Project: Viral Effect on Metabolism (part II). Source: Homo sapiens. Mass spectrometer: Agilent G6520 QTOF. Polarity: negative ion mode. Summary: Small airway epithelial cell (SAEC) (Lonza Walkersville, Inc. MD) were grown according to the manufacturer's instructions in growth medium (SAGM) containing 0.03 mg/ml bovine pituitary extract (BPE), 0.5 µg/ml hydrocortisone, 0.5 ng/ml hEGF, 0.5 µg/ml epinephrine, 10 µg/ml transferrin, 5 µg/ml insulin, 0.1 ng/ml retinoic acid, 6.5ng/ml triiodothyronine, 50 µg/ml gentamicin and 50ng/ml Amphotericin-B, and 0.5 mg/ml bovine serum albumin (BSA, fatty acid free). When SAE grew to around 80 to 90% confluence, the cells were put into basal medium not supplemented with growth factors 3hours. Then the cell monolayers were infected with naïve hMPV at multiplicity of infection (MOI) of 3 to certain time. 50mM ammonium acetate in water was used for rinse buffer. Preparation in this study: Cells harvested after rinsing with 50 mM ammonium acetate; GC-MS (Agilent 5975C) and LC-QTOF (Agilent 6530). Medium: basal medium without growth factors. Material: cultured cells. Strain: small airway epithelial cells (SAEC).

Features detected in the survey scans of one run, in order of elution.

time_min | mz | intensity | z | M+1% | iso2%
11.75 | 135.971 | 1.0e3 | - | - | -
11.76 | 345.007 | 3.1e3 | - | - | -
11.76 | 957.967 | 2.6e3 | - | - | -
11.76 | 227.201 | 2.5e3 | - | - | -
11.76 | 373.001 | 1.6e3 | - | - | -
11.76 | 220.943 | 1.3e3 | - | - | -
11.76 | 1177.238 | 1.2e3 | - | - | -
11.76 | 440.859 | 1.1e3 | - | - | -
11.76 | 242.948 | 1.0e3 | - | - | -
11.76 | 583.357 | 1.0e3 | - | - | -
11.78 | 345.078 | 2.0e3 | - | - | -
11.78 | 1041.041 | 1.3e3 | - | - | -
11.78 | 343.125 | 1.0e3 | - | - | -
11.81 | 253.073 | 1.8e3 | - | - | -
11.81 | 511.322 | 1.6e3 | - | - | -
11.81 | 412.992 | 1.4e3 | - | - | -
11.81 | 466.953 | 1.0e3 | - | - | -
11.83 | 243.072 | 1.3e3 | - | - | -
11.85 | 447.263 | 1.6e3 | - | - | -
11.85 | 360.989 | 1.3e3 | - | - | -
11.86 | 291.096 | 1.7e3 | - | - | -
11.88 | 291.055 | 3.2e3 | - | - | -
11.88 | 345.013 | 3.2e3 | - | - | -
11.88 | 582.368 | 1.5e3 | - | - | -
11.88 | 368.914 | 1.4e3 | - | - | -
11.88 | 248.046 | 1.1e3 | - | - | -
11.88 | 380.981 | 1.1e3 | - | - | -
11.90 | 286.909 | 1.8e3 | - | - | -
11.91 | 276.942 | 1.6e3 | - | - | -
11.93 | 426.959 | 1.1e3 | - | - | -
11.93 | 273.040 | 1.0e3 | - | - | -
11.95 | 274.054 | 2.3e3 | - | - | -
11.95 | 253.073 | 2.1e3 | - | - | -
11.95 | 235.181 | 1.8e3 | - | - | -
11.95 | 475.293 | 1.1e3 | - | - | -
11.96 | 209.069 | 1.9e3 | - | - | -
11.96 | 531.287 | 1.0e3 | - | - | -
11.98 | 435.286 | 1.3e3 | - | - | -
12.00 | 368.973 | 1.8e3 | - | - | -
12.00 | 502.251 | 1.0e3 | - | - | -
12.00 | 391.243 | 1.0e3 | - | - | -
12.01 | 94.981 | 2.1e3 | - | - | -
12.01 | 345.083 | 1.8e3 | - | - | -
12.01 | 394.973 | 1.4e3 | - | - | -
12.01 | 329.068 | 1.0e3 | - | - | -
12.03 | 325.021 | 1.6e3 | - | - | -
12.03 | 663.355 | 1.5e3 | - | - | -
12.03 | 529.291 | 1.1e3 | - | - | -
12.03 | 174.956 | 1.1e3 | - | - | -
12.05 | 262.954 | 2.5e3 | - | - | -
12.05 | 357.217 | 1.5e3 | - | - | -
12.05 | 243.075 | 1.3e3 | - | - | -
12.08 | 220.944 | 1.7e3 | - | - | -
12.08 | 253.219 | 1.6e3 | - | - | -
12.08 | 241.215 | 1.4e3 | - | - | -
12.08 | 387.026 | 1.4e3 | - | - | -
12.08 | 232.922 | 1.2e3 | - | - | -
12.10 | 463.284 | 1.2e3 | - | - | -
12.10 | 388.131 | 1.2e3 | - | - | -
12.10 | 444.240 | 1.0e3 | - | - | -
12.11 | 302.947 | 1.6e3 | - | - | -
12.11 | 130.993 | 1.6e3 | - | - | -
12.11 | 225.078 | 1.2e3 | - | - | -
12.13 | 513.291 | 1.4e3 | - | - | -
12.13 | 320.995 | 1.1e3 | - | - | -
12.16 | 201.026 | 2.1e3 | - | - | -
12.16 | 511.319 | 2.0e3 | - | - | -
12.16 | 214.940 | 2.0e3 | - | - | -
12.16 | 211.065 | 1.3e3 | - | - | -
12.16 | 276.049 | 1.1e3 | - | - | -
12.18 | 156.989 | 2.8e3 | - | - | -
12.18 | 286.911 | 1.6e3 | - | - | -
12.20 | 470.255 | 2.1e3 | - | - | -
12.20 | 488.279 | 1.4e3 | - | - | -
12.20 | 261.058 | 1.3e3 | - | - | -
12.20 | 529.284 | 1.2e3 | - | - | -
12.20 | 503.274 | 1.1e3 | - | - | -
12.21 | 263.067 | 2.1e3 | - | - | -
12.21 | 176.928 | 1.1e3 | - | - | -
12.21 | 380.975 | 1.0e3 | - | - | -
12.23 | 194.940 | 2.4e3 | - | - | -
12.23 | 494.296 | 1.4e3 | - | - | -
12.23 | 1062.019 | 1.2e3 | - | - | -
12.23 | 490.284 | 1.0e3 | - | - | -
12.23 | 178.981 | 1.0e3 | - | - | -
12.23 | 196.989 | 1.0e3 | - | - | -
12.25 | 357.028 | 1.2e3 | - | - | -
12.25 | 232.925 | 1.2e3 | - | - | -
12.25 | 635.358 | 1.2e3 | - | - | -
12.26 | 515.293 | 2.2e3 | 1 | 47 | -
12.26 | 220.939 | 1.4e3 | - | - | -
12.26 | 238.902 | 1.2e3 | - | - | -
12.26 | 194.985 | 1.1e3 | - | - | -
12.26 | 217.004 | 1.1e3 | - | - | -
12.26 | 449.161 | 1.1e3 | - | - | -
12.26 | 531.282 | 1.0e3 | - | - | -
12.31 | 98.952 | 2.3e3 | - | - | -
12.31 | 134.973 | 2.0e3 | - | - | -
12.31 | 246.901 | 1.5e3 | - | - | -
12.31 | 386.816 | 1.1e3 | - | - | -
12.31 | 135.972 | 1.0e3 | - | - | -
12.33 | 255.026 | 2.5e3 | - | - | -
12.35 | 180.951 | 1.6e3 | - | - | -
12.35 | 253.215 | 1.1e3 | - | - | -
12.36 | 416.841 | 3.0e3 | - | - | -
12.36 | 181.001 | 2.8e3 | - | - | -
12.36 | 334.143 | 9.9e2 | - | - | -
12.38 | 230.989 | 1.6e3 | - | - | -
12.38 | 114.927 | 1.0e3 | - | - | -
12.40 | 350.868 | 3.4e3 | - | - | -
12.40 | 280.986 | 1.6e3 | - | - | -
12.40 | 432.815 | 1.5e3 | - | - | -
12.40 | 580.962 | 1.2e3 | - | - | -
12.40 | 132.997 | 1.2e3 | - | - | -
12.40 | 456.833 | 1.2e3 | - | - | -
12.41 | 269.043 | 1.8e3 | - | - | -
12.41 | 366.843 | 1.7e3 | - | - | -
12.41 | 474.271 | 1.2e3 | - | - | -
12.41 | 262.876 | 1.0e3 | - | - | -
12.45 | 255.028 | 2.3e3 | - | - | -
12.45 | 257.046 | 2.0e3 | - | - | -
12.45 | 242.947 | 1.1e3 | - | - | -
12.46 | 326.851 | 2.4e3 | - | - | -
12.46 | 162.960 | 1.8e3 | - | - | -
12.46 | 444.971 | 1.1e3 | - | - | -
12.48 | 414.252 | 1.5e3 | - | - | -
12.48 | 357.169 | 1.3e3 | - | - | -
12.48 | 253.216 | 1.1e3 | - | - | -
12.48 | 460.294 | 1.1e3 | - | - | -
12.50 | 291.102 | 1.8e3 | - | - | -
12.50 | 220.065 | 1.6e3 | - | - | -
12.50 | 608.383 | 1.1e3 | - | - | -
12.51 | 365.233 | 1.1e3 | - | - | -
12.53 | 635.357 | 1.2e3 | - | - | -
12.55 | 206.913 | 1.5e3 | - | - | -
12.56 | 261.126 | 1.3e3 | - | - | -
12.58 | 260.880 | 1.9e3 | - | - | -
12.58 | 248.048 | 1.3e3 | - | - | -
12.60 | 475.299 | 1.4e3 | - | - | -
12.61 | 132.936 | 1.5e3 | - | - | -
12.61 | 469.257 | 1.1e3 | - | - | -
12.63 | 432.263 | 1.5e3 | - | - | -
12.63 | 291.099 | 1.4e3 | - | - | -
12.63 | 246.904 | 1.3e3 | - | - | -
12.63 | 156.986 | 1.1e3 | - | - | -
12.63 | 637.342 | 1.0e3 | 1 | 42 | 58
12.65 | 220.887 | 3.4e3 | - | - | -
12.65 | 194.939 | 1.6e3 | - | - | -
12.65 | 82.975 | 1.1e3 | - | - | -
12.65 | 446.253 | 1.1e3 | - | - | -
12.66 | 351.095 | 1.0e3 | - | - | -
12.68 | 325.018 | 1.8e3 | - | - | -
12.68 | 592.320 | 1.0e3 | - | - | -
12.70 | 495.272 | 1.4e3 | - | - | -
12.70 | 663.354 | 1.3e3 | - | - | -
12.71 | 503.280 | 1.6e3 | - | - | -
12.71 | 502.254 | 1.1e3 | - | - | -
12.73 | 339.032 | 1.4e3 | - | - | -
12.73 | 275.104 | 1.2e3 | - | - | -
12.75 | 497.276 | 1.1e3 | - | - | -
12.76 | 116.998 | 1.1e3 | - | - | -
12.78 | 198.963 | 1.3e3 | - | - | -
12.80 | 449.288 | 1.9e3 | - | - | -
12.80 | 460.306 | 1.1e3 | - | - | -
12.80 | 263.104 | 1.0e3 | - | - | -
12.81 | 156.954 | 1.2e3 | - | - | -
12.81 | 592.329 | 1.1e3 | - | - | -
12.83 | 621.351 | 1.1e3 | - | - | -
12.83 | 365.239 | 1.1e3 | - | - | -
12.85 | 339.029 | 1.3e3 | - | - | -
12.86 | 489.283 | 2.4e3 | 1 | 35 | -
12.86 | 474.275 | 1.3e3 | - | - | -
12.86 | 196.993 | 1.3e3 | - | - | -
12.86 | 271.021 | 1.2e3 | - | - | -
12.86 | 248.051 | 1.0e3 | - | - | -
12.88 | 174.059 | 2.0e3 | - | - | -
12.88 | 180.996 | 1.9e3 | - | - | -
12.88 | 291.098 | 1.5e3 | - | - | -
12.88 | 517.285 | 1.4e3 | - | - | -
12.90 | 463.287 | 1.6e3 | - | - | -
12.90 | 418.253 | 1.1e3 | - | - | -
12.90 | 583.343 | 1.1e3 | - | - | -
12.91 | 435.285 | 1.7e3 | - | - | -
12.91 | 471.263 | 1.4e3 | - | - | -
12.91 | 609.354 | 1.3e3 | - | - | -
12.91 | 503.279 | 1.2e3 | - | - | -
12.91 | 662.371 | 1.1e3 | - | - | -
12.93 | 472.254 | 1.4e3 | - | - | -
12.93 | 259.978 | 1.3e3 | - | - | -
12.93 | 154.058 | 1.3e3 | - | - | -
12.93 | 253.067 | 1.2e3 | - | - | -
12.93 | 156.951 | 1.1e3 | - | - | -
12.93 | 351.092 | 1.1e3 | - | - | -
12.95 | 169.986 | 1.4e3 | - | - | -
12.95 | 665.332 | 1.3e3 | 1 | 32 | -
12.95 | 446.255 | 1.0e3 | - | - | -
12.96 | 194.005 | 1.6e3 | - | - | -
12.98 | 230.990 | 1.7e3 | - | - | -
13.00 | 780.028 | 1.2e3 | - | - | -
13.00 | 365.239 | 1.1e3 | - | - | -
